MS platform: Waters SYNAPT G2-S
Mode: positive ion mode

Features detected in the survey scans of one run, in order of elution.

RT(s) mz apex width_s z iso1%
199 644.3293 1.9e3 32 - -
199 700.3524 1.5e3 15 - -
199 847.2801 1.5e3 24 - -
199 744.3550 9.1e2 20 - -
199 642.3308 5.5e2 40 - -
204 361.1816 1.1e3 20 - -
204 173.0782 9.6e2 114 - -
204 196.9117 6.2e2 70 - -
204 193.9167 5.2e2 70 - -
204 195.9289 4.5e2 48 - -
208 239.0882 4.2e3 17 - -
208 732.2495 8.6e2 35 - -
208 290.9887 5.6e2 37 - -
211 273.1663 4.2e3 15 - -
211 771.7858 5.5e2 25 - -
211 114.9643 4.6e2 49 - -
216 391.2281 2.9e3 20 - -
216 555.2818 2.3e3 12 - -
216 284.9723 5.7e2 32 - -
219 636.3009 4.5e3 12 - -
219 229.1403 3.2e3 25 - -
219 250.8990 1.4e3 158 - -
219 149.9067 5.1e2 69 - -
219 213.9225 3.7e2 57 - -
219 282.2202 2.9e2 37 - -
224 405.2070 9.9e2 24 - -
224 144.9818 4.4e2 48 - -
224 116.9746 4.2e2 37 - -
224 159.9570 3.9e2 48 - -
224 112.9673 3.4e2 42 - -
224 597.3027 3.0e2 24 - -
228 633.6433 9.9e2 32 - -
228 182.0575 3.0e2 40 - -
233 768.3589 1.7e3 20 2 98
233 179.9169 5.6e2 81 - -
233 215.8897 4.1e2 28 - -
233 247.8914 3.6e2 53 - -
236 184.8850 1.2e3 183 - -
236 138.9634 4.6e2 37 - -
236 381.0782 4.3e2 28 - -
236 307.8604 3.9e2 32 - -
240 814.1173 4.2e3 15 - -
240 712.6031 3.8e3 20 2 53
240 814.8296 2.0e3 12 - -
240 286.9193 6.9e2 69 - -
240 227.8824 5.1e2 45 - -
240 241.8836 3.9e2 20 - -
240 196.8865 2.9e2 32 - -
244 712.7283 4.3e3 20 - -
244 814.6920 4.3e3 20 - -
244 712.8558 4.1e3 17 - -
244 814.8381 2.7e3 17 - -
244 435.2535 2.1e3 24 - -
244 712.4779 2.1e3 37 2 56
244 633.5431 1.5e3 17 - -
244 192.9480 1.3e3 125 - -
244 828.3987 1.3e3 24 - -
244 828.2553 1.2e3 17 - -
244 144.1018 1.1e3 200 - -
244 194.1165 1.0e3 77 - -
244 114.9712 9.3e2 154 - -
244 713.2271 6.9e2 20 - -
244 124.9646 5.6e2 20 - -
244 124.9559 5.3e2 69 - -
244 135.9919 4.6e2 69 - -
248 828.5465 1.2e3 24 - -
248 633.8687 5.2e2 20 - -
248 713.3643 4.3e2 25 - -
248 331.1719 3.9e2 32 - -
253 100.9567 2.5e3 205 - -
253 236.9380 1.8e3 162 - -
253 217.8844 3.3e2 20 - -
256 112.9558 2.0e3 127 - -
261 257.1343 1.5e3 25 - -
261 814.2691 1.4e3 20 - -
261 703.3484 9.1e2 29 - -
261 712.3495 5.5e2 33 - -
261 138.9900 5.2e2 52 - -
261 449.2331 4.8e2 24 - -
264 253.1032 3.1e3 29 - -
264 814.9795 2.4e3 17 - -
264 157.0853 2.4e3 12 - -
264 287.0566 1.3e3 20 - -
264 630.8923 6.3e2 20 - -
264 736.2065 4.1e2 20 - -
268 413.2641 2.9e3 29 1 39
268 164.9204 2.3e3 20 - -
268 735.8698 1.4e3 17 - -
268 479.2806 1.4e3 33 - -
268 735.7021 1.0e3 37 - -
268 551.0822 7.0e2 53 - -
273 223.9068 5.7e2 138 - -
276 271.0847 3.0e3 20 - -
276 286.0485 2.4e3 24 - -
276 289.0556 1.3e3 20 - -
276 179.1061 6.5e2 32 - -
276 282.2194 3.0e2 60 - -
281 157.0852 2.6e3 20 - -
281 141.9582 1.2e3 73 - -
281 814.5440 6.3e2 20 - -
281 103.9553 3.9e2 60 - -
281 830.2407 3.4e2 48 - -
285 126.9714 1.6e3 195 - -
285 622.3155 1.3e3 12 - -
285 279.0923 7.9e2 85 - -
285 306.8502 3.4e2 56 - -
285 137.9636 3.3e2 45 - -
285 239.0873 3.2e2 48 - -
289 102.0129 7.8e2 167 - -
289 209.9400 6.7e2 20 - -
289 131.9503 6.4e2 167 - -
289 273.1668 6.2e2 48 - -
289 201.8872 3.8e2 48 - -
293 309.9362 8.4e2 162 - -
293 194.1175 7.7e2 65 - -
293 375.1973 6.1e2 33 - -
293 193.9300 5.4e2 56 - -
293 195.9286 4.5e2 33 - -
293 243.8843 3.9e2 32 - -
293 328.8258 3.1e2 48 - -
293 158.9044 2.8e2 56 - -
296 268.9094 4.2e3 85 1 19
296 195.0982 2.3e3 15 - -
296 130.9662 2.1e3 195 - -
296 215.8886 6.0e2 60 - -
296 149.9064 5.8e2 65 - -
296 188.9371 5.5e2 138 - -
296 143.9592 3.9e2 36 - -
296 168.9180 3.4e2 35 - -
296 250.9533 2.6e2 56 - -
301 208.9430 2.8e3 73 - -
301 290.8571 1.4e3 158 1 30
301 405.2432 1.2e3 40 - -
301 196.9115 7.5e2 56 - -
301 143.9807 3.1e2 52 - -
301 266.9134 3.1e2 52 - -
301 838.2225 2.6e2 45 - -
305 229.1409 1.7e3 25 - -
305 270.8890 1.6e3 130 - -
305 217.1042 1.1e3 200 - -
305 179.9163 7.1e2 61 - -
305 220.1115 5.2e2 162 - -
305 150.9137 5.0e2 53 - -
305 242.8903 4.2e2 35 - -
305 382.8356 4.2e2 60 - -
305 213.8877 4.1e2 65 - -
305 133.9116 4.0e2 60 - -
309 161.0958 8.3e2 21 - -
309 138.9636 4.7e2 48 - -
309 291.8578 4.5e2 33 - -
309 140.9947 3.8e2 28 - -
309 112.9668 3.4e2 56 - -
309 234.8616 3.0e2 48 - -
309 158.1183 2.3e2 25 - -
313 191.9396 2.2e3 162 - -
313 181.9321 1.1e3 166 - -
313 523.3064 8.0e2 36 - -
313 222.9583 5.3e2 150 - -
313 387.8231 4.9e2 60 - -
313 209.9427 4.6e2 36 - -
313 197.9102 4.6e2 61 - -
313 275.8867 4.4e2 40 - -
313 192.9306 4.0e2 28 - -
313 411.7843 2.1e2 40 - -
317 158.9611 1.5e3 166 - -
317 209.9270 1.0e3 188 - -
317 689.6925 6.4e2 12 - -
317 135.9920 4.7e2 65 - -
317 173.9300 3.8e2 32 - -
317 177.9007 2.9e2 52 - -
317 217.8591 2.4e2 45 - -
321 136.9215 2.1e3 113 - -
321 151.9220 1.8e3 77 - -
321 209.9289 9.6e2 45 - -
321 156.8898 9.4e2 171 - -
321 125.9861 8.2e2 188 - -
321 124.9560 5.1e2 60 - -
321 270.9066 3.9e2 65 - -
321 199.1793 3.4e2 33 - -
321 822.7575 3.0e2 25 - -
324 218.9274 2.1e3 73 1 18
324 245.8935 1.8e3 77 - -
324 117.9593 1.1e3 73 - -
324 142.9661 9.8e2 162 - -
324 191.9316 6.3e2 41 - -
324 215.1240 5.1e2 33 - -
324 213.9219 3.6e2 60 - -
324 161.9707 3.3e2 28 - -
324 171.0986 2.9e2 32 - -
329 167.9167 2.2e3 77 - -
329 684.3508 2.1e3 17 - -
329 177.9478 1.6e3 101 - -
329 419.2222 6.9e2 36 - -
329 771.7946 6.8e2 23 - -
329 172.9764 6.0e2 68 - -
329 247.8868 3.9e2 33 - -
329 196.8857 3.9e2 52 - -
329 166.9588 3.6e2 60 - -
333 141.9832 1.8e3 130 - -
333 117.9347 1.3e3 191 - -
333 114.9716 9.5e2 23 - -
337 115.9640 2.7e3 82 - -
401 779.5505 4.4e3 30 - -
406 849.3783 4.5e3 38 - -
406 847.6421 4.0e3 30 3 219
406 822.9753 3.6e3 30 - -
406 841.6072 3.5e3 21 - -
410 843.5160 4.2e3 33 - -
410 847.5909 3.6e3 30 - -
422 113.9635 3.5e3 80 - -
422 118.0860 1.8e3 63 - -
427 847.2204 3.9e3 21 - -
427 771.2860 2.1e3 43 - -
431 618.1518 3.6e3 38 - -
431 849.8662 1.8e3 30 - -
436 705.3553 1.3e3 38 - -
448 496.6188 2.3e3 38 - -
448 413.2638 1.7e3 55 - -
457 170.0960 1.5e3 50 - -
457 217.1042 1.4e3 33 - -
460 549.3186 4.5e3 25 - -
465 141.9830 3.5e3 85 - -
465 327.5641 2.4e3 16 - -
465 498.1459 1.6e3 16 - -
469 799.4836 4.4e3 30 - -
469 486.9522 2.7e3 35 - -
469 783.4649 2.0e3 33 - -
469 117.9595 1.8e3 47 - -
473 696.9227 4.6e3 35 - -
473 297.9218 4.5e3 21 - -
473 650.4182 3.1e3 30 - -
473 762.4577 3.1e3 35 - -
473 741.4534 2.2e3 26 - -
473 126.9596 1.6e3 47 - -
478 115.9638 3.7e3 85 - -
481 553.3501 3.5e3 21 - -
481 748.4598 3.5e3 30 - -
490 579.6758 4.5e3 14 - -
503 296.1880 4.4e3 30 - -
632 793.8973 3.8e3 53 - -
637 746.0775 4.5e3 29 - -
637 741.8633 3.9e3 26 - -
641 724.4741 4.4e3 29 - -
641 736.8769 4.1e3 21 - -
646 758.6710 4.5e3 34 - -
646 708.0531 4.4e3 17 - -
646 736.0757 3.8e3 17 - -
649 732.3022 4.1e3 29 - -
649 797.0067 3.6e3 29 - -
653 799.7005 4.5e3 21 - -
653 747.8867 4.3e3 26 - -
653 747.6907 3.3e3 29 - -
653 816.3256 3.1e3 26 - -
658 703.4542 4.3e3 67 - -
658 760.4674 4.3e3 38 - -
658 711.6488 4.1e3 24 - -
658 714.8471 4.0e3 22 - -
658 693.7724 4.0e3 22 - -
658 802.4950 3.8e3 79 - -
658 751.2872 3.7e3 42 - -
658 790.8947 3.7e3 25 - -
658 750.8888 3.2e3 41 - -
661 773.4758 4.2e3 24 - -
661 732.2608 4.2e3 38 - -
661 655.4112 4.1e3 53 - -
661 743.8691 3.3e3 38 - -
661 699.9465 3.0e3 41 - -
661 660.4090 3.0e3 80 - -
666 752.6692 4.4e3 29 - -
666 818.5226 4.2e3 41 - -
666 682.2562 4.1e3 54 - -
666 703.0418 3.9e3 21 - -
666 768.5014 3.4e3 42 - -
666 814.5237 3.4e3 38 - -
670 802.7033 4.3e3 24 - -
670 772.2980 4.2e3 29 - -
670 760.2912 4.1e3 34 - -
670 798.7142 3.8e3 33 - -
670 686.2684 3.8e3 62 - -
670 730.2892 3.7e3 82 - -
670 731.0714 3.5e3 29 - -
670 707.4383 3.2e3 33 - -
670 686.7612 3.0e3 24 - -
670 734.6686 2.9e3 16 - -
675 743.0718 4.5e3 21 - -
675 813.5086 4.5e3 37 - -
675 717.2964 4.5e3 29 - -
675 817.5260 4.4e3 29 - -
675 718.6164 4.2e3 38 - -
675 741.6501 4.2e3 29 - -
675 791.5164 4.2e3 46 - -
675 793.6953 4.1e3 41 - -
675 713.2662 4.1e3 38 - -
675 778.4851 4.1e3 21 - -
675 703.9401 3.9e3 65 - -
675 722.2676 3.9e3 33 - -
675 785.2874 3.8e3 25 - -
675 738.6571 3.8e3 21 - -
675 648.4000 3.8e3 29 - -
675 659.4154 3.6e3 70 - -
675 687.4436 3.5e3 50 - -
675 743.6725 3.5e3 34 - -
675 772.6879 3.4e3 33 - -
675 709.9547 3.4e3 34 - -
675 727.9528 3.4e3 46 - -
675 789.7117 3.3e3 34 - -
675 763.2914 3.2e3 41 - -
675 671.4356 2.9e3 41 - -
675 735.6340 2.6e3 29 - -
678 721.2798 3.5e3 25 - -
678 705.2529 3.5e3 24 - -
678 715.9528 3.3e3 53 - -
678 713.1177 3.3e3 42 - -
678 742.8803 3.2e3 29 - -
678 727.4601 3.1e3 33 - -
678 736.9686 3.1e3 24 - -
678 703.1162 2.9e3 21 - -
678 752.3046 2.7e3 46 - -
678 772.0965 2.7e3 33 - -
682 771.4828 4.3e3 29 - -
682 745.9617 3.7e3 29 - -
682 764.0841 3.7e3 29 - -
682 720.9570 3.5e3 37 - -
682 751.6828 3.4e3 29 - -
682 703.2876 3.3e3 37 - -
682 726.4728 3.3e3 46 - -
682 775.0953 3.3e3 25 - -
682 688.4417 3.2e3 24 - -
682 688.9340 3.2e3 29 - -
682 741.9701 3.1e3 66 - -
682 755.9849 3.0e3 29 - -
687 762.3044 4.0e3 53 - -
687 748.4629 4.0e3 58 - -
687 767.4710 3.8e3 41 - -
687 764.2841 3.6e3 17 - -
687 725.2670 3.5e3 21 - -
687 726.6458 3.4e3 41 - -
687 710.4423 3.1e3 24 - -
687 723.2877 2.8e3 61 - -
687 728.2895 2.7e3 42 - -
687 846.5253 2.6e3 34 - -
690 672.4248 4.3e3 58 - -
690 724.2766 3.6e3 33 - -
690 792.3122 3.4e3 29 - -
690 727.4712 3.3e3 41 - -
690 766.2866 2.9e3 29 - -
690 705.2823 2.8e3 37 - -
690 812.5259 2.5e3 37 - -
690 745.8747 2.2e3 37 - -
695 841.5428 3.6e3 25 - -
695 724.4454 3.6e3 25 - -
695 834.5226 3.1e3 58 - -
695 724.2694 3.1e3 34 - -
695 757.6764 2.7e3 33 - -
695 748.8762 2.4e3 33 - -
699 692.2623 3.7e3 24 - -
699 783.5073 3.6e3 46 - -
699 827.5299 2.9e3 71 - -
699 684.5871 2.8e3 34 - -
699 706.8626 2.8e3 29 - -
699 712.7888 2.5e3 37 - -
699 706.6038 2.3e3 33 - -
704 784.4964 4.3e3 54 - -
704 797.5103 3.7e3 58 - -
704 688.4341 3.5e3 29 - -
704 794.5161 3.5e3 70 - -
704 676.4251 3.2e3 70 - -
704 754.8086 3.2e3 34 - -
704 779.4978 3.1e3 37 - -
704 785.5100 3.0e3 34 - -
704 702.4307 3.0e3 49 - -
704 732.4755 3.0e3 70 - -
704 708.2815 2.6e3 34 - -
704 774.9002 2.5e3 20 - -
704 749.8676 2.4e3 21 - -
704 773.6759 2.2e3 32 - -
704 766.0977 2.1e3 29 - -
704 721.6238 1.9e3 42 - -
707 682.4342 4.4e3 46 - -
707 692.4336 4.1e3 37 - -
707 758.4759 3.7e3 49 - -
707 753.4902 3.4e3 25 - -
707 793.5036 3.1e3 95 - -
707 728.4773 2.7e3 24 - -
707 807.5034 2.5e3 45 - -
707 791.4976 2.5e3 46 - -
707 746.9748 2.3e3 58 - -
707 701.1088 1.9e3 32 - -
711 679.4190 3.7e3 63 - -
711 750.4656 3.5e3 32 - -
711 716.2776 3.1e3 20 - -
711 697.4280 2.6e3 49 - -
711 669.4262 2.5e3 46 - -
711 804.5020 2.1e3 17 - -
716 712.4481 3.8e3 32 - -
716 649.4171 3.3e3 29 - -
716 777.5001 3.0e3 37 - -
716 745.4850 3.0e3 29 - -
716 800.5043 2.9e3 29 - -
716 745.4612 2.9e3 70 - -
